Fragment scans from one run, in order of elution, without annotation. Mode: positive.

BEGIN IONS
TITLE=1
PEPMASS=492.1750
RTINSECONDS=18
102.056 4
104.054 25
130.086 4
133.032 37
147.114 5
148.059 3
150.058 100
151.062 7
152.054 6
END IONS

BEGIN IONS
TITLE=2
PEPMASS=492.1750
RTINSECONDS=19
102.056 3
104.054 22
133.032 38
134.036 3
150.058 100
151.062 7
152.056 5
END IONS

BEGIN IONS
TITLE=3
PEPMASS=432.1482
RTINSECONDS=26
145.053 4
259.078 3
347.092 16
374.110 7
405.138 46
406.139 8
407.146 5
429.136 14
430.140 7
432.149 100
END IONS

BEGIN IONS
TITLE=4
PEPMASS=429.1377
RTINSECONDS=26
85.029 19
97.016 11
127.040 51
145.050 84
163.060 16
347.092 34
374.098 19
405.140 100
411.126 10
429.138 83
END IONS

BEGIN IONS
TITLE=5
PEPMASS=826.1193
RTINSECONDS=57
188.071 27
189.074 3
203.053 10
205.098 17
206.103 2
622.028 100
623.033 16
624.040 3
644.009 3
END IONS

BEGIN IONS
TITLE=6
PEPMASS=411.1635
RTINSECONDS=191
409.182 15
411.163 100
END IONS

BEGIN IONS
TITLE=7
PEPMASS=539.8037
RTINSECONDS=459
356.687 3
412.725 5
452.275 5
469.255 5
470.269 4
525.812 6
531.294 5
539.804 100
END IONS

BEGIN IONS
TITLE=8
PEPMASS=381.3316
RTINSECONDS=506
111.036 12
129.048 44
130.051 5
145.041 16
203.054 5
347.290 11
363.322 14
364.323 5
381.330 100
END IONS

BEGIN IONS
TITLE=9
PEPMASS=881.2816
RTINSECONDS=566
172.115 14
284.003 2
286.039 5
471.106 100
472.107 28
473.041 3
473.103 62
474.104 15
475.101 9
476.101 3
END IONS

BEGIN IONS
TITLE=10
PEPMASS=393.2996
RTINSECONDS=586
124.999 11
149.024 70
150.028 9
167.034 4
184.073 100
185.078 14
236.238 33
237.242 8
250.253 14
264.265 11
393.305 11
END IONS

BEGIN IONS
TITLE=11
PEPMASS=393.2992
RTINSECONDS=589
124.998 9
149.021 5
184.073 100
185.074 6
236.237 40
237.241 5
250.255 9
264.270 10
393.297 17
END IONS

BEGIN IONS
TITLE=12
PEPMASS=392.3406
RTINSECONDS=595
86.097 9
125.000 15
149.024 17
184.074 100
185.079 5
236.237 27
237.241 7
250.257 7
264.268 17
265.276 5
END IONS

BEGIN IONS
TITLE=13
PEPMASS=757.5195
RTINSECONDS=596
117.091 4
157.098 4
175.134 7
184.075 51
447.288 6
563.377 7
621.413 5
622.407 4
757.519 100
END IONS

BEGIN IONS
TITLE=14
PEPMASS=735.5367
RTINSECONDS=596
108.085 50
117.092 51
175.128 38
184.077 100
203.052 38
735.530 34
END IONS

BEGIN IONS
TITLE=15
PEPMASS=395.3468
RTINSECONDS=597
86.097 7
125.001 13
184.042 5
184.074 100
185.077 10
236.239 18
250.251 6
264.266 13
265.270 5
379.316 6
393.297 6
END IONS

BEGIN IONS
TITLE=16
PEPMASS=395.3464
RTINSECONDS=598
86.098 5
125.001 11
184.074 100
185.078 9
236.238 22
237.239 6
264.266 14
393.302 12
END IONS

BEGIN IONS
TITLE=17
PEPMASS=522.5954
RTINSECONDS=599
184.071 4
520.588 6
522.600 100
END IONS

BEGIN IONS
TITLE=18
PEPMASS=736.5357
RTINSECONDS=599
184.072 2
736.533 100
END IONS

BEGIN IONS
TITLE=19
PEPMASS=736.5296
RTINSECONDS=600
184.073 7
736.533 100
END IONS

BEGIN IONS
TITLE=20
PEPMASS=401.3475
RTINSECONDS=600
124.999 12
184.073 100
185.077 6
264.268 51
265.278 5
278.286 16
399.307 16
END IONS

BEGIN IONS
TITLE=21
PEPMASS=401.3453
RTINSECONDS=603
86.099 4
125.002 15
184.074 100
264.267 51
265.270 14
278.281 27
279.288 6
399.311 8
END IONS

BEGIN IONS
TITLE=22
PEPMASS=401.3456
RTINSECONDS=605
86.096 5
184.073 100
185.076 6
264.269 44
265.274 13
278.284 18
399.310 10
END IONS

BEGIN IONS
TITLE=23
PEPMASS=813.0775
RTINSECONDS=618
117.090 3
124.999 3
146.985 4
175.137 2
184.074 100
185.075 2
186.078 2
207.999 6
233.179 2
284.815 2
389.247 5
447.289 4
505.333 2
563.367 5
621.414 3
626.585 3
627.589 2
628.596 6
631.571 2
633.583 6
679.460 2
750.579 3
752.597 5
753.594 2
795.554 2
810.664 2
END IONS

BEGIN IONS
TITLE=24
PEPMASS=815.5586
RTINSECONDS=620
86.099 2
117.090 4
184.073 100
185.076 6
207.999 2
389.247 2
563.379 3
621.422 2
633.583 18
634.577 2
673.618 3
679.455 2
737.488 2
812.668 2
813.689 2
815.558 47
END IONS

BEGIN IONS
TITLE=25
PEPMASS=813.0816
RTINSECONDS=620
117.092 5
175.134 2
184.073 100
185.077 7
186.122 2
208.000 6
389.254 2
447.298 3
505.331 3
563.381 3
621.423 3
627.536 2
628.606 2
631.569 2
633.582 5
679.474 2
750.580 2
752.594 4
END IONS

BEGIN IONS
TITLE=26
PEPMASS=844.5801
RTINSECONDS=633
115.075 4
117.094 4
157.102 7
157.126 3
175.137 4
184.070 3
186.123 6
389.245 4
447.291 12
505.338 9
563.377 4
621.417 8
659.596 10
679.458 6
737.502 5
795.539 4
842.607 3
844.579 100
END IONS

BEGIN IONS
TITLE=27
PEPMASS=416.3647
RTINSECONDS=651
123.083 3
149.024 4
150.067 13
151.076 100
152.081 16
164.083 3
164.114 2
165.088 3
177.090 8
191.107 18
192.111 2
205.124 5
416.365 25
END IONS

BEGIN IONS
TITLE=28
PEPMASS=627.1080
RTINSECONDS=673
380.237 2
389.248 3
409.767 2
438.283 4
447.292 4
467.308 4
467.822 2
478.001 2
542.008 6
560.025 2
563.374 3
621.424 4
622.030 3
623.035 10
624.034 100
625.040 18
END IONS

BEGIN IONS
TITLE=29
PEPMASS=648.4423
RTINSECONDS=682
371.239 5
389.250 4
409.272 5
438.781 3
447.298 4
496.321 5
525.359 5
582.379 3
621.421 4
648.440 100
END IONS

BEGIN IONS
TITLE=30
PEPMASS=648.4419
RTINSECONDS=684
115.965 2
177.128 2
186.122 5
313.193 3
331.208 2
371.236 3
380.253 4
389.251 3
409.267 4
409.763 4
438.285 7
447.294 4
467.305 3
467.806 5
496.324 3
496.832 3
505.342 3
506.339 3
525.347 3
563.381 3
603.413 3
621.418 3
648.443 100
END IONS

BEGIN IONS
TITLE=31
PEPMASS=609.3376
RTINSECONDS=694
117.958 5
133.977 5
203.053 12
607.324 8
609.342 100
END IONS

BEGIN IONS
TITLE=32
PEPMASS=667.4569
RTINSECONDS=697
117.091 4
313.198 4
380.244 7
389.253 4
409.263 8
438.288 4
496.333 4
525.348 4
563.390 4
621.429 6
667.454 100
END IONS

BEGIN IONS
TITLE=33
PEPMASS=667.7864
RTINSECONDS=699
157.105 2
186.124 3
244.166 3
380.246 3
389.250 5
409.264 4
409.776 4
438.284 8
438.783 3
447.296 6
467.311 5
496.329 4
496.830 2
505.317 3
525.346 4
554.371 3
621.414 3
622.022 3
667.788 100
END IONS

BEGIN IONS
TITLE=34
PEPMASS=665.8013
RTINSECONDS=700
117.092 51
157.090 33
175.135 47
233.169 35
313.206 95
331.218 36
371.235 71
380.254 33
389.251 99
390.256 38
409.262 83
409.765 49
438.288 73
447.295 93
467.307 100
467.809 61
496.333 80
505.333 56
525.852 57
563.385 40
564.384 37
583.397 33
612.402 34
621.432 70
END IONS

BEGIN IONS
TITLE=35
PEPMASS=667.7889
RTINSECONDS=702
117.091 1
157.104 3
157.128 1
186.126 2
233.172 2
313.197 1
371.238 2
380.248 2
389.253 3
409.267 4
429.287 2
438.295 5
438.788 4
447.293 3
448.298 1
467.313 3
467.810 3
496.326 4
496.831 2
505.338 4
506.334 1
525.354 2
563.369 5
621.429 3
665.487 2
667.788 100
END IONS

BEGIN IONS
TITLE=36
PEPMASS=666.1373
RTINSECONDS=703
117.091 36
175.133 36
233.181 38
273.172 30
291.217 23
342.217 23
380.247 67
380.750 22
389.252 39
409.264 67
409.763 28
438.284 73
438.788 67
447.293 82
466.299 24
467.310 49
467.806 34
487.324 24
496.329 76
505.337 100
525.351 24
554.364 34
554.869 27
563.378 54
583.394 27
621.420 67
622.029 24
622.421 31
END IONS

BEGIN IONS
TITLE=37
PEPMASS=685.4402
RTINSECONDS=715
389.251 4
409.266 6
438.289 6
447.295 7
467.308 10
467.811 5
563.377 4
621.423 8
679.467 8
683.432 6
683.527 5
685.438 100
END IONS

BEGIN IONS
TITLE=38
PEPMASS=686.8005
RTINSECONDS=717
87.044 3
99.082 3
117.090 4
313.197 2
351.223 4
380.240 5
389.252 3
409.263 5
409.765 3
438.290 5
438.791 5
447.291 7
467.311 4
496.329 3
505.330 4
554.372 5
563.376 3
621.431 2
641.442 3
679.457 5
680.468 3
683.432 3
686.801 100
END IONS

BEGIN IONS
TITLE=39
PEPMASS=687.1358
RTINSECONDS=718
115.965 2
117.092 2
137.111 2
175.133 2
313.195 2
322.205 3
351.232 2
380.245 3
389.249 5
409.272 4
438.289 4
447.293 3
467.306 6
467.806 2
496.333 7
505.322 4
506.338 2
525.370 2
525.859 2
554.361 2
559.512 2
563.371 4
583.895 3
616.478 3
621.416 7
679.455 3
685.339 2
685.437 22
687.136 100
END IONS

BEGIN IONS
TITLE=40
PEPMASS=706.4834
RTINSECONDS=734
409.268 9
438.290 10
447.297 12
467.309 9
496.321 6
525.358 5
621.417 6
706.483 100
END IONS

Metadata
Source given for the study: food metagenome
Instrument: maXis
This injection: method: C18 reverse phase UHPLC, ESI positive, Bruker maXis impact HD; material: Grain_mixtures_zoo_foods_other_plant; food category: food_source_complex; setting: solid material, frozen; extract: ethanol-water (19:1)
Title: GFOP - Food - Beverage - Data set 1
